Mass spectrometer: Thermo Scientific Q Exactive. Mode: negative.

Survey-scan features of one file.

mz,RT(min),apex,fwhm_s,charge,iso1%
99.926,12.78,1.6e5,53,-,-
234.976,12.78,7.4e4,96,-,-
205.072,12.78,5.9e4,37,-,-
204.971,12.78,5.7e4,80,-,-
233.103,12.78,4.9e4,206,-,-
202.026,12.78,4.5e4,51,-,-
224.803,12.78,4.2e4,47,-,-
140.964,12.81,1.8e5,4,-,-
131.035,12.82,9.7e4,46,-,-
246.981,12.82,5.8e4,77,-,-
161.045,12.83,1.1e5,41,-,-
132.982,12.84,3.5e4,34,-,-
177.040,12.85,5.0e4,42,-,-
97.001,12.87,4.8e4,5,-,-
105.955,12.87,3.8e4,21,-,-
115.004,12.88,7.2e4,29,-,-
203.056,12.89,5.7e4,24,-,-
103.004,12.90,3.3e5,13,-,-
98.972,12.90,4.8e4,9,-,-
133.014,12.91,3.5e5,19,1,6
155.063,12.91,3.2e4,26,-,-
240.871,12.92,3.6e4,9,-,-
96.939,12.93,6.8e4,5,-,-
175.025,12.93,6.3e4,8,-,-
189.040,12.93,5.3e4,14,-,-
205.035,12.94,3.4e4,17,-,-
163.025,12.94,3.2e4,15,-,-
156.999,12.95,9.2e4,11,-,-
83.001,12.97,4.3e4,40,-,-
173.009,13.00,3.3e4,30,-,-
156.998,13.01,1.0e5,4,-,-
196.976,13.01,5.6e4,7,-,-
111.009,13.04,2.3e5,24,-,-
179.038,13.04,2.0e5,46,-,-
294.993,13.04,1.3e5,19,-,-
158.939,13.05,2.5e5,17,-,-
160.935,13.05,1.0e5,14,-,-
236.953,13.05,7.9e4,17,-,-
136.892,13.05,4.7e4,19,-,-
159.939,13.05,4.4e4,17,-,-
254.913,13.05,3.4e4,18,-,-
195.906,13.06,2.2e5,15,1,10
117.929,13.06,1.3e5,17,-,-
156.998,13.06,1.1e5,2,-,-
192.911,13.06,7.4e4,15,-,-
114.934,13.06,4.8e4,15,-,-
134.895,13.08,1.6e5,18,-,-
196.895,13.08,1.1e5,13,-,-
176.936,13.08,1.0e5,25,-,-
115.921,13.08,5.4e4,17,-,-
272.883,13.08,3.6e4,16,-,-
174.947,13.09,3.2e5,41,-,-
96.939,13.09,9.8e4,9,-,-
154.941,13.09,4.0e4,9,-,-
196.902,13.09,3.6e4,9,-,-
159.965,13.10,7.6e4,25,-,-
198.918,13.11,4.1e4,29,-,-
314.905,13.11,3.8e4,25,-,-
269.212,13.12,8.3e4,2,-,-
299.202,13.12,5.8e4,6,-,-
271.228,13.12,4.5e4,3,-,-
83.001,13.13,3.2e4,9,-,-
194.946,13.14,2.1e5,26,-,-
97.000,13.14,9.4e4,12,-,-
336.887,13.14,3.9e4,31,-,-
98.974,13.15,5.8e4,43,-,-
78.981,13.15,3.4e4,20,-,-
140.963,13.17,1.5e5,12,-,-
96.939,13.17,9.4e4,7,-,-
184.098,13.17,7.3e4,58,-,-
129.077,13.17,5.5e4,3,-,-
99.047,13.17,5.2e4,15,-,-
78.936,13.17,3.7e4,31,-,-
154.940,13.18,4.0e4,33,-,-
156.998,13.20,1.1e5,12,-,-
141.070,13.21,1.4e5,5,-,-
97.000,13.21,8.2e4,17,-,-
121.041,13.24,3.9e4,17,-,-
154.940,13.26,4.1e4,9,-,-
83.001,13.26,3.5e4,6,-,-
74.024,13.27,2.2e5,51,-,-
130.061,13.27,1.6e5,16,-,-
102.056,13.28,7.3e4,54,-,-
88.040,13.28,5.3e4,48,-,-
140.964,13.29,1.4e5,7,-,-
105.955,13.37,3.3e4,7,-,-
141.070,13.38,1.4e5,5,-,-
83.049,13.43,3.5e4,7,-,-
141.071,13.44,1.5e5,11,-,-
129.092,13.44,7.5e4,171,-,-
157.123,13.45,1.8e5,549,-,-
140.963,13.49,1.5e5,6,-,-
83.001,13.49,3.5e4,5,-,-
154.940,13.50,4.2e4,5,-,-
141.070,13.53,1.5e5,4,-,-
143.108,13.59,1.5e5,171,-,-
97.000,13.61,5.6e4,11,-,-
83.049,13.62,3.7e4,38,-,-
105.955,13.63,3.4e4,11,-,-
141.071,13.72,1.5e5,6,-,-
171.139,13.72,1.1e5,534,-,-
155.063,13.72,4.2e4,24,-,-
96.939,13.76,5.2e4,5,-,-
154.940,13.76,3.9e4,5,-,-
140.963,13.78,1.5e5,5,-,-
96.939,13.82,5.1e4,8,-,-
154.940,13.83,4.2e4,8,-,-
83.001,13.83,3.6e4,8,-,-
97.000,13.86,4.6e4,4,-,-
155.064,13.87,3.5e4,6,-,-
83.049,13.87,3.2e4,6,-,-
140.963,13.90,1.5e5,8,-,-
96.939,13.90,4.9e4,9,-,-
154.940,13.90,4.2e4,9,-,-
83.001,13.90,3.6e4,9,-,-
97.001,13.93,3.8e4,5,-,-
155.064,13.93,3.3e4,4,-,-
140.963,13.96,1.4e5,4,-,-
156.998,14.01,1.3e5,50,-,-
141.071,14.03,1.5e5,12,-,-
140.964,14.03,1.1e5,4,-,-
155.063,14.03,4.2e4,25,-,-
105.955,14.03,3.4e4,14,-,-
96.939,14.04,4.6e4,5,-,-
154.941,14.04,4.2e4,5,-,-
140.963,14.06,1.5e5,6,-,-
97.000,14.09,4.6e4,10,-,-
98.025,14.13,2.3e5,3,-,-
116.035,14.13,1.2e5,3,-,-
130.051,14.13,7.5e4,3,-,-
92.034,14.13,5.8e4,3,-,-
118.051,14.13,4.7e4,3,-,-
83.001,14.13,4.6e4,8,-,-
76.012,14.13,3.4e4,3,-,-
140.964,14.19,1.6e5,9,-,-
98.974,14.20,3.3e4,9,-,-
141.070,14.21,1.5e5,9,-,-
96.939,14.24,4.5e4,26,-,-
140.963,14.26,1.5e5,6,-,-
181.009,14.31,6.8e4,137,-,-
105.955,14.35,3.4e4,5,-,-
280.957,14.39,3.8e4,133,-,-
140.963,14.43,1.5e5,7,-,-
154.940,14.43,4.2e4,26,-,-
83.001,14.43,3.7e4,16,-,-
141.070,14.47,1.5e5,9,-,-
97.000,14.47,4.1e4,8,-,-
115.004,14.47,3.2e4,50,-,-
155.063,14.48,4.2e4,8,-,-
140.963,14.50,1.5e5,8,-,-
154.940,14.57,4.2e4,7,-,-
96.939,14.57,4.1e4,8,-,-
83.001,14.57,3.5e4,7,-,-
179.038,14.60,2.3e5,125,-,-
140.963,14.62,8.8e4,6,-,-
97.000,14.64,4.0e4,9,-,-
141.071,14.65,1.5e5,9,-,-
155.064,14.65,4.1e4,9,-,-
204.971,14.68,5.7e4,119,-,-
246.981,14.69,5.0e4,118,-,-
140.963,14.81,1.5e5,9,-,-
154.940,14.81,4.2e4,14,-,-
96.939,14.81,4.1e4,14,-,-
83.001,14.81,3.7e4,14,-,-
141.070,14.85,1.5e5,4,-,-
140.963,14.91,1.5e5,3,-,-
156.998,14.92,1.3e5,73,-,-
141.071,14.94,1.5e5,16,-,-
155.064,14.96,3.8e4,8,-,-
140.964,15.02,1.5e5,11,-,-
124.052,15.03,1.1e5,3,-,-
158.082,15.03,8.6e4,3,-,-
144.067,15.03,8.1e4,3,-,-
269.212,15.03,7.4e4,3,-,-
172.098,15.03,7.2e4,5,-,-
271.228,15.03,4.8e4,3,-,-
154.940,15.03,4.2e4,13,-,-
96.939,15.03,3.9e4,4,-,-
255.197,15.03,3.8e4,3,-,-
221.155,15.03,3.7e4,3,-,-
83.001,15.03,3.6e4,13,-,-
239.129,15.03,3.2e4,4,-,-
155.063,15.08,4.2e4,20,-,-
97.001,15.09,3.5e4,4,-,-
140.963,15.11,1.1e5,4,-,-
141.070,15.12,1.4e5,4,-,-
143.991,15.13,5.4e4,116,-,-
174.955,15.16,3.8e4,99,-,-
155.064,15.18,3.2e4,4,-,-
154.940,15.19,4.2e4,10,-,-
198.954,15.24,7.0e4,238,-,-
83.049,15.25,4.1e4,7,-,-
115.004,15.31,3.6e4,8,-,-
96.939,15.33,4.4e4,7,-,-
96.977,15.35,7.6e4,145,-,-
140.963,15.36,1.6e5,3,-,-
136.863,15.36,4.3e4,9,-,-
83.001,15.36,3.5e4,19,-,-
132.868,15.37,1.8e5,12,-,-
134.865,15.37,1.1e5,12,-,-
134.866,15.38,7.2e4,11,-,-
226.801,15.38,4.2e4,9,-,-
127.897,15.40,2.2e5,22,-,-
156.998,15.40,1.2e5,4,-,-
224.803,15.40,9.5e4,9,-,-
175.061,15.40,9.1e4,19,-,-
177.077,15.40,4.0e4,24,-,-
189.077,15.40,3.3e4,30,-,-
205.072,15.41,6.3e4,19,-,-
105.955,15.41,4.6e4,22,-,-
165.019,15.42,1.2e5,48,-,-
103.957,15.42,8.7e4,33,-,-
189.040,15.42,4.1e4,88,-,-
140.964,15.43,1.7e5,11,-,-
173.045,15.43,1.1e5,64,-,-
278.000,15.43,4.1e4,12,-,-
314.946,15.43,3.5e4,19,-,-
196.994,15.44,5.5e4,84,-,-
141.070,15.48,1.7e5,8,-,-
132.982,15.48,3.3e4,25,-,-
98.025,15.49,3.0e5,7,-,-
116.035,15.49,2.1e5,6,-,-
92.034,15.49,8.9e4,2,-,-
100.004,15.49,7.4e4,9,-,-
213.015,15.49,5.5e4,342,-,-
99.009,15.49,5.3e4,40,-,-
72.993,15.49,5.1e4,10,-,-
116.973,15.49,4.4e4,3,-,-
102.020,15.49,3.9e4,10,-,-
169.051,15.49,3.2e4,28,-,-
128.035,15.52,2.6e5,12,-,-
293.176,15.52,2.4e5,2,1,17
159.066,15.52,2.2e5,6,-,-
269.212,15.52,2.2e5,2,-,-
271.228,15.52,2.0e5,2,-,-
95.025,15.52,1.9e5,16,-,-
158.082,15.52,1.8e5,2,-,-
187.097,15.52,1.8e5,2,-,-
173.082,15.52,1.7e5,2,-,-
171.066,15.52,1.7e5,7,-,-
144.067,15.52,1.6e5,2,-,-
224.166,15.52,1.4e5,2,-,-
297.243,15.52,1.4e5,2,-,-
213.150,15.52,1.4e5,4,-,-
172.098,15.52,1.2e5,3,-,-
144.045,15.52,1.2e5,4,-,-
185.118,15.52,1.1e5,19,-,-
130.051,15.52,1.1e5,7,-,-
221.155,15.52,1.1e5,4,-,-
99.045,15.52,1.1e5,7,-,-
112.041,15.52,1.0e5,18,-,-
159.103,15.52,9.4e4,7,-,-
352.213,15.52,9.4e4,2,-,-
128.045,15.52,9.3e4,2,-,-
133.051,15.52,8.2e4,26,-,-
243.124,15.52,7.7e4,14,-,-
107.036,15.52,7.6e4,4,-,-
137.061,15.52,7.4e4,2,-,-
127.077,15.52,6.7e4,8,-,-
92.025,15.52,6.7e4,2,-,-
201.113,15.52,6.6e4,6,-,-
255.197,15.52,6.5e4,4,-,-
213.113,15.52,6.4e4,3,-,-
109.030,15.52,6.0e4,2,-,-
142.051,15.52,5.5e4,20,-,-
227.129,15.52,5.3e4,4,-,-
241.108,15.52,4.8e4,9,-,-
186.113,15.52,4.8e4,4,-,-
187.134,15.52,4.7e4,5,-,-
239.129,15.52,4.6e4,5,-,-
120.987,15.52,4.5e4,4,-,-
215.129,15.52,4.5e4,4,-,-
197.082,15.52,4.4e4,4,-,-
227.165,15.52,4.2e4,5,-,-
163.040,15.52,4.2e4,16,-,-
138.056,15.52,4.2e4,8,-,-
155.108,15.52,4.1e4,8,-,-
154.087,15.52,4.0e4,7,-,-
128.072,15.52,3.9e4,7,-,-
166.051,15.52,3.9e4,15,-,-
162.020,15.52,3.8e4,7,-,-
127.015,15.52,3.5e4,12,-,-
225.113,15.52,3.5e4,4,-,-
153.092,15.52,3.3e4,10,-,-
140.072,15.52,3.3e4,6,-,-
152.047,15.52,3.3e4,6,-,-
305.161,15.52,3.2e4,10,-,-
505.988,15.53,3.9e4,9,-,-
215.838,15.54,1.3e5,17,-,-
179.056,15.54,6.2e4,17,-,-
145.098,15.54,4.8e4,16,-,-
78.936,15.54,3.8e4,4,-,-
175.025,15.55,3.6e4,36,-,-
356.862,15.55,3.5e4,11,-,-
276.895,15.55,3.4e4,43,-,-
237.950,15.55,3.3e4,7,-,-
158.939,15.56,1.7e5,17,-,-
117.929,15.56,1.2e5,13,-,-
98.972,15.56,9.2e4,5,-,-
136.892,15.56,7.3e4,7,-,-
298.931,15.56,7.0e4,18,-,-
114.934,15.56,5.7e4,6,-,-
177.040,15.56,5.6e4,23,-,-
115.004,15.56,5.5e4,19,-,-
254.959,15.56,4.8e4,6,-,-
134.895,15.57,2.1e5,7,-,-
99.926,15.57,1.8e5,7,-,-
143.916,15.57,1.0e5,7,-,-
198.918,15.57,8.0e4,11,-,-
173.009,15.57,6.4e4,25,-,-
217.836,15.57,5.9e4,18,-,-
205.035,15.57,5.6e4,12,-,-
194.030,15.57,5.3e4,14,-,-
219.051,15.57,3.4e4,16,-,-
216.928,15.58,3.0e5,11,-,-
114.936,15.58,3.0e5,91,-,-
292.923,15.58,1.1e5,6,-,-
197.895,15.58,9.7e4,5,-,-
163.025,15.58,8.7e4,10,-,-
336.887,15.58,8.3e4,10,-,-
178.884,15.58,5.5e4,5,-,-
434.864,15.58,3.4e4,8,-,-
118.999,15.58,3.2e4,13,-,-
314.905,15.59,1.4e5,8,-,-
274.872,15.59,1.4e5,6,-,-
236.903,15.59,1.0e5,7,-,-
88.040,15.59,9.1e4,13,-,-
412.882,15.59,6.1e4,7,-,-
80.963,15.59,5.6e4,8,-,-
74.024,15.60,2.1e5,19,-,-
314.880,15.60,9.2e4,7,-,-
242.080,15.60,6.0e4,7,-,-
334.880,15.60,3.8e4,7,-,-
159.965,15.61,1.8e5,22,-,-
168.043,15.61,4.3e4,6,-,-
158.925,15.62,5.0e4,7,-,-
174.937,15.62,4.3e4,8,-,-
78.981,15.63,7.5e4,15,-,-
97.000,15.64,2.0e5,7,-,-
78.981,15.64,5.9e4,5,-,-
191.104,15.64,4.9e4,19,-,-
109.041,15.65,3.5e5,12,-,-
94.030,15.65,3.5e5,2,-,-
123.056,15.65,2.6e5,7,-,-
391.021,15.65,1.7e5,3,-,-
82.041,15.65,1.6e5,33,-,-
165.078,15.65,1.4e5,9,-,-
108.046,15.65,1.4e5,6,-,-
102.056,15.65,1.4e5,14,-,-
184.098,15.65,1.2e5,16,-,-
132.057,15.65,1.1e5,2,-,-
97.041,15.65,1.1e5,7,-,-
125.036,15.65,1.1e5,9,-,-
346.260,15.65,1.0e5,7,-,-
136.040,15.65,9.8e4,15,-,-
151.051,15.65,9.5e4,10,-,-
111.057,15.65,9.5e4,2,-,-
153.103,15.65,9.4e4,4,-,-
129.077,15.65,9.3e4,5,-,-
138.067,15.65,9.2e4,4,-,-
352.213,15.65,8.4e4,2,-,-
122.061,15.65,7.3e4,9,-,-
151.088,15.65,6.3e4,6,-,-
157.108,15.65,6.1e4,2,-,-
232.993,15.65,4.9e4,4,-,-
280.910,15.65,4.8e4,24,-,-
303.233,15.65,4.8e4,21,-,-
235.181,15.65,4.7e4,4,-,-
140.977,15.65,4.0e4,15,-,-
125.072,15.65,3.9e4,7,-,-
221.067,15.65,3.4e4,26,-,-
143.092,15.65,3.4e4,8,-,-
156.998,15.66,1.8e5,7,-,-
152.083,15.66,4.6e4,8,-,-
139.051,15.66,4.1e4,18,-,-
171.087,15.66,3.3e4,7,-,-
167.083,15.66,3.2e4,8,-,-
130.061,15.68,3.7e5,14,-,-
124.052,15.68,3.0e5,5,-,-
117.056,15.68,2.4e5,4,-,-
269.212,15.68,2.0e5,5,-,-
131.071,15.68,1.7e5,16,-,-
297.243,15.68,1.5e5,5,-,-
213.150,15.68,1.4e5,5,-,-
99.047,15.68,1.3e5,13,-,-
92.034,15.68,1.2e5,4,-,-
124.040,15.68,1.1e5,14,-,-
141.070,15.68,1.1e5,9,-,-
271.228,15.68,1.0e5,5,-,-
224.166,15.68,1.0e5,5,-,-
299.202,15.68,1.0e5,6,-,-
105.017,15.68,1.0e5,4,-,-
145.087,15.68,1.0e5,5,-,-
137.036,15.68,9.8e4,19,-,-
164.072,15.68,9.8e4,16,-,-
118.051,15.68,9.1e4,3,-,-
121.073,15.68,7.6e4,2,-,-
144.067,15.68,7.3e4,5,-,-
110.025,15.68,6.8e4,9,-,-
199.134,15.68,6.8e4,6,-,-
